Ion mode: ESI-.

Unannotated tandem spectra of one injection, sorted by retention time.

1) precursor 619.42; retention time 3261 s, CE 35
```
(220.85 11)
(221.96 7)
(253.38 11)
(294.73 15)
(304.84 7)
(352.99 18)
(382.94 7)
(399.48 10)
(423.28 9)
(432.58 10)
(464.21 9)
(464.99 9)
(466.89 8)
(482.27 27)
(483.06 7)
(483.89 45)
(484.49 10)
(502.43 7)
(549.80 36)
(550.63 18)
(552.09 100)
(553.00 12)
(554.15 15)
(562.90 13)
(573.11 47)
(573.92 14)
(590.11 16)
(619.19 13)
```

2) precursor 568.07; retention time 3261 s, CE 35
```
(206.94 19)
(218.85 2)
(304.08 18)
(347.77 100)
(348.64 3)
(483.22 3)
(494.35 2)
(498.76 2)
(499.62 2)
(500.76 6)
(504.19 2)
(505.31 8)
(506.21 53)
(507.27 11)
(510.91 2)
(519.99 2)
(521.00 2)
(521.92 9)
(522.89 4)
```

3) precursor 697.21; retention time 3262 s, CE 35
```
(304.05 36)
(347.95 94)
(387.98 14)
(449.81 13)
(494.92 16)
(514.96 14)
(537.81 73)
(575.28 26)
(592.98 100)
(593.97 17)
(599.41 100)
(600.42 53)
(601.33 39)
(618.93 87)
(619.88 43)
(628.51 30)
(629.78 16)
(637.90 18)
(638.68 32)
(640.64 84)
(649.14 36)
(649.98 32)
(650.94 58)
(651.94 28)
(652.96 96)
(654.08 31)
(678.63 16)
(679.36 14)
```

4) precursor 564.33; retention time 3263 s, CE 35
```
(504.21 100)
(505.16 23)
```

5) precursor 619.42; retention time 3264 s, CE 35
```
(255.43 17)
(336.13 13)
(355.00 14)
(377.12 12)
(379.40 15)
(399.15 24)
(420.14 11)
(460.81 13)
(481.17 27)
(482.32 22)
(483.93 60)
(494.96 13)
(515.00 37)
(522.30 20)
(532.84 13)
(534.85 11)
(550.02 57)
(551.20 83)
(551.90 34)
(570.81 11)
(571.71 18)
(572.59 100)
(573.77 88)
(574.79 10)
(587.22 12)
(600.59 36)
(602.38 11)
(616.00 15)
```

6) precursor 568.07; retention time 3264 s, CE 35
```
(206.99 18)
(218.78 2)
(304.02 14)
(324.86 2)
(347.86 100)
(416.12 4)
(483.72 2)
(500.70 5)
(504.21 3)
(505.38 4)
(506.21 39)
(507.25 10)
(520.80 4)
(521.91 6)
(522.93 3)
(548.87 4)
```

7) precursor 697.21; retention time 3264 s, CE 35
```
(206.84 27)
(347.91 91)
(369.20 12)
(464.02 18)
(487.83 10)
(504.26 15)
(516.15 15)
(537.86 54)
(567.16 12)
(593.06 100)
(594.07 35)
(599.21 80)
(600.45 13)
(601.44 26)
(619.01 70)
(620.12 20)
(628.39 16)
(629.84 16)
(638.70 14)
(640.73 34)
(649.20 32)
(650.11 27)
(651.57 15)
(653.00 95)
(654.09 11)
(663.15 15)
(677.25 12)
(678.56 12)
```

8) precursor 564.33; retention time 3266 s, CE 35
```
(504.18 100)
(505.16 23)
```

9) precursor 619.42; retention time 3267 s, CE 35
```
(295.28 10)
(338.09 9)
(353.08 9)
(461.29 11)
(465.14 7)
(481.77 10)
(482.51 9)
(484.17 21)
(506.00 18)
(513.94 8)
(530.06 9)
(538.63 12)
(549.97 10)
(550.69 24)
(551.52 17)
(557.60 6)
(559.39 7)
(564.80 8)
(571.67 34)
(572.32 7)
(573.63 100)
(574.70 24)
(575.48 7)
(581.19 12)
(598.98 25)
(600.84 17)
(601.51 11)
(602.12 10)
```

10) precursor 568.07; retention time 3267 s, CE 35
```
(207.05 12)
(218.88 2)
(304.06 18)
(347.86 100)
(348.90 4)
(484.69 2)
(499.06 6)
(504.53 4)
(505.21 7)
(506.25 57)
(507.20 6)
(508.33 5)
(510.91 4)
(521.87 5)
(523.08 2)
(549.08 4)
```

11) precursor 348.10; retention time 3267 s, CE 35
```
(206.97 97)
(208.03 12)
(290.84 29)
(291.90 3)
(292.82 4)
(303.96 100)
(305.02 18)
```

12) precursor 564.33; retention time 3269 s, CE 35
```
(504.20 100)
(505.15 24)
```

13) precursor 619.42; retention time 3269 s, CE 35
```
(201.20 8)
(255.18 6)
(259.34 7)
(316.13 7)
(352.84 13)
(362.91 6)
(423.19 15)
(445.35 6)
(482.71 13)
(483.86 26)
(484.68 9)
(494.42 20)
(512.60 10)
(528.78 6)
(532.95 23)
(534.54 20)
(549.77 27)
(550.79 82)
(551.84 20)
(552.83 19)
(571.27 11)
(572.17 7)
(573.04 20)
(573.77 100)
(589.22 10)
(591.81 8)
(599.95 18)
(602.09 17)
```

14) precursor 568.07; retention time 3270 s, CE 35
```
(207.13 16)
(304.15 13)
(347.96 100)
(415.86 3)
(432.54 3)
(465.22 2)
(498.70 2)
(500.62 2)
(504.39 4)
(505.50 10)
(506.34 45)
(507.31 6)
(508.83 7)
(510.66 3)
(521.66 2)
(522.55 2)
```

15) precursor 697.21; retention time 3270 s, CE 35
```
(206.95 29)
(304.10 21)
(347.92 74)
(452.12 10)
(459.97 11)
(538.18 26)
(538.84 17)
(541.08 15)
(581.90 20)
(583.06 15)
(592.91 60)
(594.04 10)
(599.41 100)
(600.36 36)
(601.46 21)
(618.97 59)
(619.80 24)
(629.68 18)
(638.81 23)
(640.80 52)
(649.12 10)
(650.26 21)
(651.51 43)
(652.98 59)
(654.15 20)
(663.32 10)
(678.61 11)
(680.02 13)
```

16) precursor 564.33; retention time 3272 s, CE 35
```
(504.17 100)
(505.18 19)
```

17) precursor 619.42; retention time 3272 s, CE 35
```
(248.13 16)
(350.30 23)
(363.06 12)
(373.56 16)
(377.80 13)
(392.26 17)
(409.88 12)
(421.46 12)
(435.05 12)
(473.39 12)
(480.16 18)
(482.91 42)
(483.87 73)
(505.94 13)
(529.85 13)
(535.15 12)
(539.11 14)
(550.61 15)
(551.71 100)
(552.70 28)
(571.76 49)
(573.07 74)
(573.85 78)
(575.98 33)
(588.22 13)
(596.03 16)
(599.79 13)
(601.64 45)
```

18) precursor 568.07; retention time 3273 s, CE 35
```
(207.11 19)
(218.79 6)
(304.12 15)
(347.81 100)
(348.69 5)
(500.64 6)
(504.35 5)
(505.53 17)
(506.27 55)
(507.41 5)
(508.86 3)
(510.71 4)
(521.37 3)
(522.12 4)
(522.91 4)
```

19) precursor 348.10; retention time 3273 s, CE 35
```
(206.97 96)
(208.11 13)
(290.84 28)
(291.91 2)
(292.84 7)
(303.99 100)
(305.01 21)
(306.00 2)
```

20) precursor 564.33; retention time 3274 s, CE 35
```
(504.15 100)
(505.22 23)
```

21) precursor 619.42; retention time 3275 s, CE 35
```
(207.05 14)
(270.05 8)
(394.72 9)
(398.91 6)
(461.39 6)
(464.57 10)
(477.44 8)
(482.57 50)
(484.10 34)
(515.15 6)
(523.07 7)
(533.59 13)
(535.81 6)
(539.53 8)
(550.06 51)
(550.94 22)
(551.70 21)
(552.89 38)
(557.37 9)
(562.02 5)
(571.68 28)
(572.81 82)
(573.92 100)
(583.53 12)
(597.22 15)
(600.38 19)
(601.10 11)
(603.90 11)
```

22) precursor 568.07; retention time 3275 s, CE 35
```
(207.00 22)
(218.87 4)
(304.00 9)
(347.85 100)
(348.65 2)
(416.53 4)
(432.76 3)
(498.86 5)
(500.03 2)
(500.77 8)
(504.31 3)
(505.18 7)
(506.22 59)
(507.30 16)
(509.00 2)
(521.18 9)
(522.13 5)
(522.95 4)
(546.73 2)
```

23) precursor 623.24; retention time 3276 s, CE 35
```
(282.10 2)
(283.09 2)
(297.05 22)
(298.15 3)
(352.22 4)
(460.06 100)
(461.08 29)
(486.05 18)
(487.07 7)
(576.39 2)
```

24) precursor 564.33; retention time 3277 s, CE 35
```
(504.15 100)
(505.18 22)
```

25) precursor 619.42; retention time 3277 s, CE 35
```
(203.19 31)
(221.00 11)
(332.27 14)
(399.67 12)
(424.14 15)
(459.15 10)
(465.16 16)
(469.96 12)
(483.03 28)
(483.96 43)
(492.91 9)
(513.53 11)
(519.06 10)
(530.52 19)
(549.55 21)
(550.56 36)
(551.75 51)
(552.75 41)
(557.05 13)
(559.60 10)
(560.85 10)
(570.94 15)
(571.83 38)
(573.02 100)
(573.99 26)
(587.28 10)
(591.63 13)
(619.56 10)
```

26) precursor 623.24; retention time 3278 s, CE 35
```
(297.07 22)
(298.17 4)
(323.02 3)
(352.13 6)
(446.26 2)
(460.11 100)
(461.06 24)
(486.12 18)
(487.08 5)
```

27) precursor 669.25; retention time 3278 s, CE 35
```
(262.09 94)
(263.08 33)
(287.36 9)
(368.96 8)
(369.92 18)
(405.09 49)
(427.92 11)
(446.43 9)
(447.08 95)
(448.21 17)
(465.07 26)
(465.98 13)
(514.53 12)
(522.73 8)
(530.08 9)
(531.31 8)
(532.60 25)
(533.71 7)
(599.91 15)
(600.56 22)
(601.59 31)
(621.09 7)
(623.05 100)
(625.88 23)
(626.91 11)
(628.22 7)
(649.13 21)
(650.11 8)
```

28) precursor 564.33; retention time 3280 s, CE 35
```
(504.19 100)
(505.15 19)
```

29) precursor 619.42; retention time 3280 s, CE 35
```
(219.07 8)
(281.15 12)
(326.97 14)
(354.12 9)
(374.78 10)
(408.77 13)
(416.88 14)
(462.80 9)
(466.75 11)
(482.93 28)
(484.29 9)
(491.19 9)
(508.27 17)
(515.10 16)
(534.78 9)
(548.63 10)
(549.80 14)
(550.83 39)
(551.81 24)
(552.83 13)
(562.75 11)
(571.61 26)
(572.62 32)
(573.83 100)
(575.99 13)
(594.77 23)
(599.24 8)
(601.00 11)
```

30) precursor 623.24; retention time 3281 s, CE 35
```
(218.95 2)
(296.95 20)
(352.16 3)
(460.07 100)
(461.11 27)
(486.03 14)
(487.07 4)
(555.19 2)
```

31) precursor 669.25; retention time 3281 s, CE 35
```
(262.07 73)
(307.45 8)
(405.25 14)
(429.05 9)
(441.46 9)
(447.05 100)
(448.26 18)
(449.17 12)
(450.06 11)
(464.58 12)
(465.19 27)
(467.36 8)
(479.83 6)
(481.14 7)
(497.48 7)
(532.95 12)
(564.18 10)
(584.45 16)
(599.28 7)
(601.62 12)
(607.05 9)
(608.19 18)
(621.51 16)
(623.11 86)
(625.40 6)
(626.15 16)
(649.24 19)
(650.79 10)
```

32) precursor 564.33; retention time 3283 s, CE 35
```
(504.22 100)
(505.16 22)
```

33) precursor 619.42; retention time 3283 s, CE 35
```
(352.77 9)
(354.06 11)
(376.09 8)
(429.48 13)
(462.70 9)
(466.82 11)
(477.18 9)
(482.22 11)
(482.86 22)
(483.96 25)
(515.13 8)
(519.88 9)
(534.94 9)
(535.99 17)
(538.04 11)
(549.77 15)
(550.73 44)
(551.76 39)
(552.74 12)
(557.49 10)
(572.49 38)
(573.69 100)
(574.57 14)
(587.66 8)
(592.51 8)
(600.00 16)
(601.34 17)
(603.36 11)
```

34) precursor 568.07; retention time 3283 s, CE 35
```
(207.07 17)
(218.97 5)
(304.03 17)
(347.93 100)
(349.04 3)
(432.59 3)
(461.13 2)
(500.85 5)
(505.49 14)
(506.31 43)
(507.18 12)
(508.35 6)
(510.79 4)
(520.94 4)
(521.84 3)
(522.68 2)
```

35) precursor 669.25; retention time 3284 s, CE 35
```
(262.17 69)
(304.01 16)
(361.82 16)
(409.33 11)
(447.12 100)
(448.04 15)
(457.61 16)
(465.00 23)
(467.09 11)
(482.96 10)
(506.47 12)
(507.29 9)
(532.72 9)
(572.38 7)
(589.15 10)
(590.38 10)
(593.57 16)
(599.77 18)
(600.55 25)
(608.18 9)
(609.00 14)
(611.06 8)
(621.47 24)
(623.05 74)
(623.96 11)
(626.21 50)
(637.20 7)
(650.96 26)
```

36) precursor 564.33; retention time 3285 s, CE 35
```
(504.16 100)
(505.16 22)
```

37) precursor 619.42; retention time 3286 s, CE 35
```
(337.09 14)
(338.07 19)
(345.12 12)
(348.18 15)
(351.31 19)
(399.91 16)
(400.97 16)
(414.88 12)
(459.10 25)
(465.96 17)
(481.05 22)
(482.66 66)
(484.14 16)
(505.94 17)
(546.23 24)
(549.10 18)
(550.60 96)
(551.67 83)
(571.56 37)
(572.52 13)
(573.79 100)
(574.74 36)
(576.02 12)
(576.85 13)
(578.44 22)
(581.94 25)
(599.59 43)
(617.08 21)
```

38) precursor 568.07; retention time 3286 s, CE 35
```
(206.97 16)
(304.08 13)
(347.79 100)
(348.78 3)
(432.96 4)
(470.33 3)
(498.76 3)
(499.70 4)
(500.73 6)
(504.17 3)
(505.07 6)
(506.21 51)
(507.25 11)
(520.90 5)
(521.67 3)
(523.04 3)
```

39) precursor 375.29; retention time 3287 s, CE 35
```
(148.95 5)
(156.14 14)
(189.04 6)
(233.35 7)
(244.90 8)
(250.97 5)
(272.71 6)
(290.42 20)
(291.19 7)
(295.15 8)
(297.08 7)
(306.11 15)
(307.01 28)
(308.06 7)
(316.93 15)
(318.98 12)
(328.84 84)
(329.87 70)
(330.88 100)
(331.89 69)
(333.22 13)
(355.22 10)
(356.15 9)
(356.92 8)
(357.77 23)
(359.49 8)
(361.85 10)
(373.14 7)
```

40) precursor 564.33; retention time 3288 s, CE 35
```
(504.17 100)
(505.18 20)
```

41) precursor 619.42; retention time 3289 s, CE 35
```
(222.97 10)
(341.32 13)
(353.14 31)
(355.05 13)
(409.19 8)
(447.27 7)
(459.30 9)
(463.12 13)
(476.14 8)
(480.96 8)
(482.81 36)
(505.60 9)
(523.95 10)
(529.94 10)
(531.22 8)
(535.89 7)
(538.23 8)
(549.87 9)
(550.66 18)
(551.67 35)
(552.73 31)
(571.15 24)
(572.44 12)
(573.62 100)
(575.21 8)
(592.67 10)
(599.19 11)
(600.86 7)
```

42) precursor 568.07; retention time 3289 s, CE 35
```
(207.03 20)
(218.92 2)
(304.08 8)
(347.80 100)
(498.59 4)
(500.22 8)
(504.42 4)
(505.34 13)
(506.31 46)
(507.27 10)
(508.63 3)
(522.92 3)
```

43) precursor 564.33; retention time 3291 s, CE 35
```
(504.17 100)
(505.17 21)
```

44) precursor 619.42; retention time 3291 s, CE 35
```
(307.37 6)
(396.20 8)
(445.06 13)
(464.90 6)
(469.03 7)
(481.82 8)
(482.98 14)
(483.68 12)
(515.04 8)
(516.76 11)
(529.95 6)
(534.50 7)
(549.24 8)
(550.28 30)
(550.94 14)
(551.75 22)
(552.84 16)
(562.11 6)
(570.94 8)
(572.29 36)
(573.63 100)
(574.51 12)
(577.01 14)
(586.66 7)
(591.40 15)
(599.56 6)
(600.19 9)
(617.00 13)
```

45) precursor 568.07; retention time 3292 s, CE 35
```
(206.99 14)
(218.90 5)
(304.03 19)
(347.89 100)
(348.92 3)
(499.78 4)
(500.87 3)
(504.40 6)
(505.52 9)
(506.29 56)
(507.32 9)
(510.74 4)
(520.74 5)
(521.48 5)
(548.72 2)
```

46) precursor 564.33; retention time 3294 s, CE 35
```
(504.21 100)
(505.26 21)
```

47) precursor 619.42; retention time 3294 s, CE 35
```
(321.98 9)
(353.08 18)
(381.03 11)
(397.88 16)
(414.46 13)
(463.12 23)
(474.43 20)
(476.66 17)
(481.90 8)
(483.93 15)
(499.82 14)
(522.41 12)
(531.08 17)
(548.38 27)
(549.73 29)
(550.67 100)
(551.52 20)
(552.85 24)
(553.90 18)
(559.69 10)
(560.87 16)
(571.02 9)
(571.68 46)
(572.42 35)
(573.85 80)
(599.10 25)
(599.85 30)
(600.74 15)
```

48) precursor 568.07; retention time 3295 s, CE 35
```
(207.07 14)
(219.04 3)
(304.12 17)
(347.82 100)
(348.88 7)
(432.81 4)
(447.44 2)
(483.86 3)
(499.97 3)
(500.87 3)
(502.99 2)
(504.36 8)
(505.34 18)
(506.29 59)
(507.22 8)
(508.28 3)
(509.13 2)
(520.67 5)
(521.64 10)
(523.84 2)
(535.99 2)
(548.10 2)
(549.65 2)
```

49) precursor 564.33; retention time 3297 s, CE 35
```
(504.25 100)
(505.23 19)
```

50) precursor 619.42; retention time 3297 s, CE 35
```
(272.13 13)
(307.12 12)
(354.06 22)
(355.16 10)
(376.15 13)
(423.06 18)
(431.87 11)
(434.41 19)
(435.16 12)
(447.21 20)
(462.97 11)
(464.32 32)
(465.05 14)
(466.61 16)
(481.79 21)
(482.93 19)
(484.03 33)
(505.47 11)
(519.24 28)
(525.97 13)
(534.51 10)
(550.01 43)
(550.90 100)
(571.67 15)
(573.05 47)
(573.80 90)
(574.74 22)
(601.49 12)
```

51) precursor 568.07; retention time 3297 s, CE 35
```
(206.95 31)
(304.15 14)
(347.76 100)
(348.85 6)
(498.28 3)
(499.42 3)
(500.71 13)
(504.31 6)
(505.25 7)
(506.26 57)
(507.19 11)
(508.21 3)
(520.94 4)
(521.90 4)
(522.72 4)
```
